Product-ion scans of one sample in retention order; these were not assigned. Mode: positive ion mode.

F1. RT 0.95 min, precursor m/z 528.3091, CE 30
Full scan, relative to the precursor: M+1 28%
1. 50.300,55
2. 61.581,64
3. 91.552,100
4. 93.531,68
5. 96.947,63
6. 109.863,63
7. 160.015,66
8. 182.304,91

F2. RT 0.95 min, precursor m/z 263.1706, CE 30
1. 101.009,20
2. 119.019,64
3. 137.029,25
4. 161.066,100
5. 179.077,68

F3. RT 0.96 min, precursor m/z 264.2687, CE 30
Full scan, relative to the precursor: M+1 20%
1. 89.016,9
2. 117.902,9
3. 179.977,9
4. 264.268,100

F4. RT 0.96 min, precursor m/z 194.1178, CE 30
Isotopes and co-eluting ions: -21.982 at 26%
1. 58.066,12
2. 109.894,10
3. 135.044,38
4. 194.117,100

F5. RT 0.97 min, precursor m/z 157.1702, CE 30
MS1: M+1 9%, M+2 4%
1. 54.125,7
2. 55.701,7
3. 62.160,9
4. 70.066,8
5. 72.599,8
6. 74.032,11
7. 76.296,9
8. 79.689,9
9. 91.553,11
10. 118.797,9
11. 157.170,100

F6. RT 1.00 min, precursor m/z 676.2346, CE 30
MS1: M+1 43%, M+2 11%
1. 557.163,28
2. 616.177,100

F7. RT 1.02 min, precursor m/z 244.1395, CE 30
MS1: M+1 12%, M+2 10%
1. 101.009,19
2. 119.019,100
3. 124.025,7
4. 137.030,36
5. 142.035,57
6. 143.055,4
7. 160.046,20
8. 161.066,80
9. 179.041,4
10. 179.077,62
11. 184.083,3
12. 202.091,4

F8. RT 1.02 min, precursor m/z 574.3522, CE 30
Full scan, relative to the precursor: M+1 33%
1. 50.904,15
2. 76.023,27
3. 85.111,20
4. 162.022,35
5. 266.287,23
6. 342.283,26
7. 427.301,100

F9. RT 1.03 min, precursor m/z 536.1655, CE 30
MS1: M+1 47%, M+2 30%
1. 93.009,36
2. 114.120,34
3. 167.055,49
4. 233.108,40
5. 299.063,100
6. 316.842,38
7. 384.982,45

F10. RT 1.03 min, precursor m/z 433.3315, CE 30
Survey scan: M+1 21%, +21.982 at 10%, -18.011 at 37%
1. 52.703,90
2. 53.292,85
3. 58.121,89
4. 60.406,98
5. 84.697,87
6. 91.140,100
7. 109.251,86
8. 162.335,98

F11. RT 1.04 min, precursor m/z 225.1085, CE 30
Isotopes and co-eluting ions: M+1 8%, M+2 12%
1. 101.009,11
2. 119.019,61
3. 124.025,8
4. 137.030,24
5. 142.035,100
6. 160.046,38
7. 161.066,38
8. 165.052,4
9. 179.040,4
10. 179.076,33

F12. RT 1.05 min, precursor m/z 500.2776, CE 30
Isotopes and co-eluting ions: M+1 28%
1. 62.061,90
2. 63.050,85
3. 63.883,84
4. 80.950,72
5. 168.822,100
6. 397.205,99

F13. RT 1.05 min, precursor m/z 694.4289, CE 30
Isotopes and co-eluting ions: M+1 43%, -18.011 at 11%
1. 184.073,100
2. 209.195,19
3. 318.341,22
4. 342.405,22
5. 466.923,23
6. 479.076,21
7. 547.433,21

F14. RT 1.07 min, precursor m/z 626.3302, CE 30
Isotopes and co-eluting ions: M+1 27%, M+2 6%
1. 63.945,20
2. 76.888,22
3. 115.153,24
4. 175.061,29
5. 214.027,23
6. 341.305,78
7. 441.320,100
8. 501.550,27

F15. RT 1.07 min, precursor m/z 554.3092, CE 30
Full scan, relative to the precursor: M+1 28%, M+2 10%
1. 50.724,31
2. 62.331,40
3. 71.748,33
4. 75.426,39
5. 91.550,95
6. 91.556,100
7. 95.936,47
8. 103.219,44
9. 113.882,46

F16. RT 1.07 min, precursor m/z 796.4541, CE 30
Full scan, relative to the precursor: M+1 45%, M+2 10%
1. 57.000,19
2. 75.909,19
3. 181.176,19
4. 184.074,100
5. 263.250,22
6. 421.002,27
7. 438.176,21
8. 479.353,25
9. 537.946,26

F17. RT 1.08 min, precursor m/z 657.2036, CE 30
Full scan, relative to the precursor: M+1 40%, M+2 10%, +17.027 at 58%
1. 66.059,7
2. 124.983,7
3. 539.723,10
4. 557.161,33
5. 576.892,10
6. 599.755,9
7. 616.180,100

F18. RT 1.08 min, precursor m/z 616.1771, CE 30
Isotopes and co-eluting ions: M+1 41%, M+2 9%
1. 61.907,3
2. 169.869,3
3. 179.096,3
4. 236.109,4
5. 236.137,4
6. 530.929,4
7. 557.164,68
8. 616.177,100

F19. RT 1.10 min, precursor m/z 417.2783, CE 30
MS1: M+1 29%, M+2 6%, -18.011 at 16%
1. 51.411,9
2. 54.592,9
3. 57.473,10
4. 91.553,24
5. 117.757,12
6. 125.189,12
7. 260.286,11
8. 296.240,100
9. 399.268,27

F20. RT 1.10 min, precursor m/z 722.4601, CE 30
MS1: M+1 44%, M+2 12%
1. 53.928,7
2. 66.095,7
3. 184.074,100
4. 467.006,9

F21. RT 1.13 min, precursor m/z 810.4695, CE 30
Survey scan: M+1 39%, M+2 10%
1. 64.985,7
2. 133.097,8
3. 184.074,100
4. 449.784,10

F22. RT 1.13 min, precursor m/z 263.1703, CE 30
1. 101.009,16
2. 119.019,100
3. 137.030,29
4. 161.066,55
5. 179.076,52
6. 260.812,14

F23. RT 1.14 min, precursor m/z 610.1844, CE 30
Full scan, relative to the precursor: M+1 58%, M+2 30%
1. 53.986,63
2. 83.104,78
3. 102.958,74
4. 161.196,87
5. 181.220,75
6. 303.930,100

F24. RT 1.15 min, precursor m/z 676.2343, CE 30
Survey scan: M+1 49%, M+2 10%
1. 557.163,26
2. 616.177,100

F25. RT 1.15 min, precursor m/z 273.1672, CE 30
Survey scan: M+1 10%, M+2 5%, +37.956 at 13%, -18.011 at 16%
1. 50.456,13
2. 54.422,12
3. 56.149,13
4. 56.257,12
5. 58.326,11
6. 91.554,50
7. 117.611,13
8. 124.708,14
9. 126.344,16
10. 135.813,13
11. 143.664,16
12. 223.678,14
13. 236.707,14
14. 273.166,100

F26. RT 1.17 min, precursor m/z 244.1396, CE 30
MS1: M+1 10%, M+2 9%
1. 83.086,3
2. 101.009,25
3. 119.019,100
4. 121.837,3
5. 124.025,8
6. 137.030,35
7. 142.035,65
8. 160.046,21
9. 161.029,4
10. 161.044,4
11. 161.066,85
12. 179.040,6
13. 179.076,59
14. 184.082,7

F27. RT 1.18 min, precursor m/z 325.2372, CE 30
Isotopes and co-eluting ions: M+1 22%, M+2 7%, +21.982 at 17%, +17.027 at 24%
1. 54.987,20
2. 125.096,31
3. 293.211,100
4. 322.060,26

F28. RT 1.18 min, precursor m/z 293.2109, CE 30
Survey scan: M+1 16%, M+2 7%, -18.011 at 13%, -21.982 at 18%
1. 51.970,11
2. 52.074,12
3. 55.901,11
4. 101.061,22
5. 279.232,16
6. 293.212,100

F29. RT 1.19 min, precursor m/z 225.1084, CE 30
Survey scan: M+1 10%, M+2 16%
1. 101.009,13
2. 119.019,57
3. 124.025,9
4. 137.030,24
5. 142.035,100
6. 160.046,32
7. 161.066,32
8. 179.077,25

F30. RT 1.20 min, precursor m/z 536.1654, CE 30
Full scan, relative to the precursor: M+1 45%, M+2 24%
1. 53.346,21
2. 54.276,26
3. 72.788,25
4. 88.440,24
5. 91.551,92
6. 93.616,28
7. 171.958,29
8. 259.389,32
9. 299.062,100

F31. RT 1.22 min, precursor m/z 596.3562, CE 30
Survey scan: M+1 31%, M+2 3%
1. 143.071,55
2. 184.074,38
3. 282.028,31
4. 413.231,31
5. 455.336,100
6. 525.880,36

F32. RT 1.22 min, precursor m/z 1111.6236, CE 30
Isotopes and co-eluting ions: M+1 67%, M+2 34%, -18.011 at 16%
1. 85.007,11
2. 86.097,17
3. 92.127,11
4. 184.073,100
5. 272.766,13
6. 279.146,13
7. 536.994,12
8. 600.408,12
9. 660.855,12
10. 1046.679,14
11. 1077.900,13
12. 1100.358,14

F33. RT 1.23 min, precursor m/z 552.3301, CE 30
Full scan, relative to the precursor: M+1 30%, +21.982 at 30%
1. 59.061,56
2. 189.076,95
3. 305.982,72
4. 354.175,67
5. 364.262,100

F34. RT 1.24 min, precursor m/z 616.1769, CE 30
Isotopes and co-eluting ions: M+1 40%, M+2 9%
1. 130.975,5
2. 158.881,4
3. 238.911,5
4. 495.284,5
5. 498.150,6
6. 512.993,4
7. 557.164,79
8. 583.344,6
9. 616.178,100

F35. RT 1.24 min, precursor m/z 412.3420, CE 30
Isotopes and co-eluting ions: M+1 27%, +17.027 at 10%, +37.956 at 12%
1. 60.082,17
2. 85.029,100
3. 356.914,15
4. 412.340,54

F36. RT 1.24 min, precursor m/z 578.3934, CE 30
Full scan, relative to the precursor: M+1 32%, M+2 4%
1. 57.918,7
2. 69.930,6
3. 94.018,7
4. 104.108,94
5. 183.873,7
6. 184.073,100
7. 342.058,7
8. 475.525,9
9. 520.339,39

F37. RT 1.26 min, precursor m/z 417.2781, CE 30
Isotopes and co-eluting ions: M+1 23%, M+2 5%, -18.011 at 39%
1. 50.041,16
2. 144.184,19
3. 296.241,100
4. 314.251,34
5. 399.267,45

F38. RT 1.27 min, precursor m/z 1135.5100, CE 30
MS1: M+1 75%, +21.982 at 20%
1. 86.097,16
2. 136.989,12
3. 184.074,59
4. 242.963,14
5. 442.536,15
6. 444.916,17
7. 487.653,15
8. 616.177,100

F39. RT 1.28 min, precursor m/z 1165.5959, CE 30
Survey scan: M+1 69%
1. 335.752,54
2. 341.306,100
3. 591.578,56
4. 655.495,66
5. 986.413,62

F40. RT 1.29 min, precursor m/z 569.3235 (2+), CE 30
1. 86.097,7
2. 91.551,22
3. 91.556,13
4. 113.263,6
5. 119.057,7
6. 159.040,7
7. 184.074,100
8. 836.902,8

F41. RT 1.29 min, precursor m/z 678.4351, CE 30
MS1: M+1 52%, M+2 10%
1. 57.991,9
2. 84.109,9
3. 104.127,10
4. 121.952,10
5. 184.073,100
6. 228.928,10
7. 352.891,11
8. 559.170,14
9. 618.185,56

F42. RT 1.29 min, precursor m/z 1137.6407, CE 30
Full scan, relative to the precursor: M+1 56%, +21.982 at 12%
1. 86.097,5
2. 88.063,4
3. 89.938,3
4. 104.943,4
5. 107.000,4
6. 125.000,7
7. 184.073,100
8. 218.940,5
9. 381.300,4
10. 602.031,5
11. 617.958,5
12. 676.640,5

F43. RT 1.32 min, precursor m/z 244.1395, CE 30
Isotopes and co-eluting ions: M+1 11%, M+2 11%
1. 101.009,20
2. 119.019,100
3. 124.025,5
4. 137.030,38
5. 142.035,60
6. 160.046,20
7. 161.066,86
8. 179.077,65
9. 184.082,8
10. 233.913,3

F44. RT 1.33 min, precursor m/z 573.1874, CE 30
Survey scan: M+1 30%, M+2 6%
1. 59.061,100
2. 88.106,15
3. 142.829,16
4. 149.086,14
5. 299.950,14
6. 304.039,18
7. 310.703,17
8. 338.711,14

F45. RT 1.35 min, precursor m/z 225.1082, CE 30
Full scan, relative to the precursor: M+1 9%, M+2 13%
1. 101.009,18
2. 119.019,71
3. 124.025,7
4. 137.030,31
5. 142.035,100
6. 160.046,34
7. 161.066,35
8. 179.077,27

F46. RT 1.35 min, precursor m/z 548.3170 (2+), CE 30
1. 76.022,4
2. 86.097,6
3. 91.551,5
4. 91.556,3
5. 139.112,19
6. 162.022,7
7. 179.049,10
8. 184.074,100
9. 185.077,3
10. 233.059,3
11. 308.091,4
12. 496.339,4

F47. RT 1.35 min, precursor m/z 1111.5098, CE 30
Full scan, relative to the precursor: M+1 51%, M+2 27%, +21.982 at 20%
1. 86.097,14
2. 184.073,76
3. 476.752,15
4. 543.930,15
5. 610.039,15
6. 616.178,100

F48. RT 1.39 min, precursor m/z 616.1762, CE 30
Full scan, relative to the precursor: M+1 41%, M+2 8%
1. 316.080,5
2. 358.822,5
3. 557.164,53
4. 616.177,100

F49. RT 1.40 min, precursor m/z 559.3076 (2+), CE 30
1. 94.151,29
2. 101.061,33
3. 109.107,40
4. 111.150,30
5. 140.312,31
6. 184.074,100
7. 202.395,33
8. 356.034,36

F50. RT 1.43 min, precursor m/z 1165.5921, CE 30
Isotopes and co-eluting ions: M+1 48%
1. 105.105,70
2. 166.832,69
3. 184.074,100
4. 231.154,72
5. 341.306,89
6. 393.433,66
7. 449.749,81

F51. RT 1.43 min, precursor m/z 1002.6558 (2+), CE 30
1. 184.073,93
2. 221.827,66
3. 260.098,63
4. 294.694,71
5. 459.460,83
6. 574.110,76
7. 693.484,97
8. 870.755,93
9. 1711.452,100

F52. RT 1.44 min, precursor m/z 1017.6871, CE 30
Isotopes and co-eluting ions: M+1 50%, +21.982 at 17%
1. 104.108,23
2. 184.074,100
3. 186.137,15
4. 209.207,15
5. 371.058,13
6. 413.101,15
7. 475.063,18
8. 496.339,20

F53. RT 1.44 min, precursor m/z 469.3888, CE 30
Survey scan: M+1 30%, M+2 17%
1. 51.108,66
2. 51.491,70
3. 56.377,71
4. 58.575,82
5. 61.034,83
6. 77.230,77
7. 96.336,80
8. 96.650,78
9. 125.347,82
10. 244.835,100
11. 403.749,94

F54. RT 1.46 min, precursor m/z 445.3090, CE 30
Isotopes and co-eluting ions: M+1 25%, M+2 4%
1. 59.061,17
2. 82.088,5
3. 100.022,6
4. 204.176,6
5. 230.930,6
6. 298.256,8
7. 324.271,100
8. 342.283,19
9. 427.299,35
10. 432.244,7

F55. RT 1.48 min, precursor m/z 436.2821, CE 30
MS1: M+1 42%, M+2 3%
1. 54.628,39
2. 68.321,44
3. 75.494,42
4. 84.404,42
5. 90.023,47
6. 91.550,97
7. 91.556,100
8. 92.717,42
9. 129.362,54
10. 192.512,54
11. 212.252,56

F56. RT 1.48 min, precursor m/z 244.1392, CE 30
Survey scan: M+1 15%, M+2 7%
1. 101.009,23
2. 119.019,100
3. 124.024,5
4. 125.926,4
5. 137.030,37
6. 142.035,53
7. 160.046,16
8. 161.029,5
9. 161.046,4
10. 161.066,81
11. 179.076,50
12. 184.083,5
13. 192.962,3

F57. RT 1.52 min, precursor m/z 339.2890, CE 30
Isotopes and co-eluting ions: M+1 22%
1. 52.074,43
2. 58.941,47
3. 69.071,100
4. 74.892,53
5. 109.102,60
6. 202.980,65
7. 339.288,85

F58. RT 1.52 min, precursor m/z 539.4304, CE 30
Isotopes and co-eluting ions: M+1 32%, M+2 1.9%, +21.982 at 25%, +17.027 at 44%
1. 85.883,85
2. 159.981,100
3. 198.008,97
4. 249.105,86
5. 264.055,86
6. 264.719,81
7. 330.737,88
8. 360.037,95

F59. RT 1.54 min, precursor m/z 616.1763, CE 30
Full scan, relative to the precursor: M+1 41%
1. 89.061,10
2. 133.086,6
3. 557.165,56
4. 616.178,100

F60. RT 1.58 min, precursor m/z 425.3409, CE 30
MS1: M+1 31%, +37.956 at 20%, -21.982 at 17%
1. 78.014,81
2. 236.738,84
3. 273.866,91
4. 380.974,100
5. 425.339,96

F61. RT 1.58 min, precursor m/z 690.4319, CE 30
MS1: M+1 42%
1. 86.097,23
2. 184.074,100
3. 276.278,23
4. 345.915,26
5. 475.337,42
6. 507.363,36

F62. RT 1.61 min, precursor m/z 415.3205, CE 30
1. 119.086,100
2. 129.848,19
3. 144.040,20
4. 312.269,30
5. 397.350,43
6. 415.319,88

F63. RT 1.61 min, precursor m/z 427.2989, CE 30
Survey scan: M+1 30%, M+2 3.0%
1. 59.061,33
2. 69.071,31
3. 75.908,26
4. 85.029,28
5. 266.284,38
6. 324.291,41
7. 427.298,100

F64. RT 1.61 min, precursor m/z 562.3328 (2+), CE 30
1. 86.097,5
2. 91.551,4
3. 125.000,6
4. 139.112,7
5. 162.022,8
6. 179.049,8
7. 184.074,100
8. 269.894,4
9. 308.090,4
10. 356.913,3
11. 474.906,4
12. 570.928,4
13. 717.035,4
14. 743.732,4

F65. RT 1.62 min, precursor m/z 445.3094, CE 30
1. 59.061,100
2. 91.058,38
3. 176.806,26
4. 242.816,27
5. 357.664,34
6. 359.027,42

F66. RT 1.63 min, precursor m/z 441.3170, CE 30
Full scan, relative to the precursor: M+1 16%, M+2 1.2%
1. 57.910,38
2. 62.061,100
3. 75.045,80
4. 93.921,49
5. 98.985,44
6. 101.116,47
7. 106.869,44
8. 157.860,41
9. 309.263,51
10. 420.037,46

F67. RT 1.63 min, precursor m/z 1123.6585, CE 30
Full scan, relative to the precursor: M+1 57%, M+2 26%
1. 86.097,7
2. 125.000,4
3. 184.074,100

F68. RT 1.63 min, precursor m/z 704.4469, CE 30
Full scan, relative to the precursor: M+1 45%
1. 67.001,7
2. 77.067,8
3. 86.097,20
4. 97.035,9
5. 184.074,100
6. 250.847,9
7. 447.400,9
8. 489.353,18
9. 521.379,32
10. 645.370,18

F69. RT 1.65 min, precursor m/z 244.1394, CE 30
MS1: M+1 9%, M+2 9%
1. 66.936,3
2. 101.009,21
3. 119.019,100
4. 124.024,5
5. 137.030,29
6. 142.035,55
7. 160.045,15
8. 161.029,6
9. 161.066,63
10. 179.077,42
11. 184.083,5

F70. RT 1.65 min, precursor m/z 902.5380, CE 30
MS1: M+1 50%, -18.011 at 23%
1. 70.043,31
2. 155.947,32
3. 184.074,100
4. 312.883,35
5. 320.215,44
6. 341.305,66
7. 345.847,34
8. 362.978,36
9. 541.406,35

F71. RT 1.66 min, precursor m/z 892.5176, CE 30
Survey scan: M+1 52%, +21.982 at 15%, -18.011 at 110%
1. 88.040,41
2. 107.058,21
3. 147.115,21
4. 155.010,33
5. 175.196,21
6. 184.074,54
7. 231.037,28
8. 247.737,20
9. 341.305,100
10. 523.213,23
11. 676.536,22
12. 795.685,22

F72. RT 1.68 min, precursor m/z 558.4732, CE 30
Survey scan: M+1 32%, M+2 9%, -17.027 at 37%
1. 144.944,69
2. 342.334,75
3. 456.237,86
4. 492.810,80
5. 503.543,100

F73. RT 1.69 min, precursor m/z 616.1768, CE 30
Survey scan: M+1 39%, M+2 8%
1. 260.055,9
2. 265.784,8
3. 308.799,9
4. 557.165,84
5. 616.177,100

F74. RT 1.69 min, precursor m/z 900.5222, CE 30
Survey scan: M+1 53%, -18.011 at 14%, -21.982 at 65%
1. 67.055,36
2. 70.062,30
3. 76.918,31
4. 108.008,32
5. 137.084,35
6. 143.085,43
7. 172.852,35
8. 184.073,96
9. 341.305,100
10. 344.370,38
11. 544.624,39

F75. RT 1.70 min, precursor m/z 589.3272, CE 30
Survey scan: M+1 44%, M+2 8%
1. 59.061,100
2. 177.138,4
3. 223.882,4
4. 532.311,6

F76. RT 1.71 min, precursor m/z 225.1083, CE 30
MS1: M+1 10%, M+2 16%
1. 56.033,3
2. 96.958,4
3. 101.009,18
4. 119.019,63
5. 124.024,8
6. 137.029,26
7. 142.035,100
8. 160.046,34
9. 161.066,39
10. 174.860,4
11. 179.077,22

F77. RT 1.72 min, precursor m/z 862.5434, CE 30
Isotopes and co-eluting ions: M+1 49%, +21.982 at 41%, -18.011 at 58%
1. 82.066,4
2. 86.097,13
3. 111.088,3
4. 120.908,3
5. 184.074,100
6. 230.109,4
7. 252.983,3
8. 270.202,3
9. 619.962,5

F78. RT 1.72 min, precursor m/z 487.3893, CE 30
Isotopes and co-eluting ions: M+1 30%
1. 50.367,13
2. 51.189,11
3. 54.871,11
4. 57.653,12
5. 59.061,100
6. 88.015,12
7. 180.719,14
8. 214.305,16
9. 226.442,13
10. 245.595,13
11. 423.480,13

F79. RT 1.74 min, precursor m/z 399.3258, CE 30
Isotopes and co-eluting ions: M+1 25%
1. 55.975,10
2. 58.938,11
3. 97.016,12
4. 177.001,10
5. 286.948,12
6. 287.201,28
7. 345.090,13
8. 350.812,15
9. 381.315,31
10. 385.671,12
11. 399.325,100

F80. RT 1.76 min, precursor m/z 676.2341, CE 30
1. 71.050,3
2. 86.097,13
3. 146.982,5
4. 184.073,64
5. 185.125,3
6. 320.942,3
7. 398.199,3
8. 461.321,7
9. 493.351,27
10. 557.164,28
11. 585.312,4
12. 616.177,100
13. 617.341,5

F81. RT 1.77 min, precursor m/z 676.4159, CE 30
1. 86.097,13
2. 146.981,4
3. 184.073,79
4. 201.814,3
5. 398.290,4
6. 461.323,9
7. 493.352,24
8. 542.254,4
9. 557.164,33
10. 616.177,100
11. 617.340,12

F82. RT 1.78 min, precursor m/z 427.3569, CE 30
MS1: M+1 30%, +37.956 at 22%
1. 60.085,11
2. 77.946,12
3. 97.057,12
4. 129.109,14
5. 261.184,15
6. 355.937,13
7. 398.671,15
8. 416.748,15
9. 427.357,100

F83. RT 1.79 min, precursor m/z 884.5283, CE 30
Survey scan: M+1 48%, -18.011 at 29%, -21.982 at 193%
1. 124.946,38
2. 184.074,100
3. 341.306,43
4. 490.203,42
5. 552.051,38
6. 701.455,50
7. 746.316,36
8. 825.435,63

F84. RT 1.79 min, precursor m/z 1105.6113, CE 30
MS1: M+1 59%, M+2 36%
1. 104.876,78
2. 282.213,99
3. 398.793,90
4. 573.460,89
5. 915.181,100

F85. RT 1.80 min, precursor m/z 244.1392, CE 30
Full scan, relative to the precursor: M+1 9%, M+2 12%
1. 101.009,26
2. 119.019,100
3. 124.024,6
4. 137.029,27
5. 140.891,3
6. 142.035,64
7. 143.056,5
8. 160.046,21
9. 161.066,78
10. 179.077,48
11. 184.082,4

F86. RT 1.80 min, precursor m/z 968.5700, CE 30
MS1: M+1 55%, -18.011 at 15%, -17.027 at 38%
1. 85.101,27
2. 89.979,27
3. 155.011,28
4. 341.305,100
5. 362.232,38
6. 513.944,36
7. 572.335,40

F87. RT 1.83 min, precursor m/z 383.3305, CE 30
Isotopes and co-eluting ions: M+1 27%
1. 54.947,13
2. 59.062,17
3. 81.071,52
4. 95.086,30
5. 99.871,16
6. 100.122,20
7. 107.086,23
8. 109.102,15
9. 157.102,31
10. 205.047,20
11. 243.925,18
12. 365.322,29
13. 383.330,100

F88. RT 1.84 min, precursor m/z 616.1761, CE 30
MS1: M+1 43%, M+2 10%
1. 56.905,6
2. 89.997,7
3. 90.104,7
4. 275.343,8
5. 557.163,55
6. 616.178,100

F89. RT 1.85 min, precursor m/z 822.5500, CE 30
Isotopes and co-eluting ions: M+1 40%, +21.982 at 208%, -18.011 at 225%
1. 86.097,6
2. 184.074,100

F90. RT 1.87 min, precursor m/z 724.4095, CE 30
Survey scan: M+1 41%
1. 88.113,100

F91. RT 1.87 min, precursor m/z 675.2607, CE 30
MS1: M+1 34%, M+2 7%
1. 70.588,36
2. 77.363,39
3. 91.553,52
4. 96.797,44
5. 100.604,40
6. 116.088,42
7. 156.549,43
8. 184.074,100
9. 329.515,47

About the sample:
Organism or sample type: Homo sapiens
Acquired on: Thermo Q Exactive Orbitrap
Study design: Untargeted lipidomics of whole blood from patients with maple syrup urine disease (MSUD), MSUD patients after liver transplantation, and healthy controls. The study asks how blood lipid profiles differ between these groups.
This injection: clinical group: healthy control; material: whole blood; method: reversed-phase C18, positive mode; extract: methanol; chromatography: Reversed phase; Phenomenex Kinetex C18 (30 x 2.1mm,1.7um)
Project: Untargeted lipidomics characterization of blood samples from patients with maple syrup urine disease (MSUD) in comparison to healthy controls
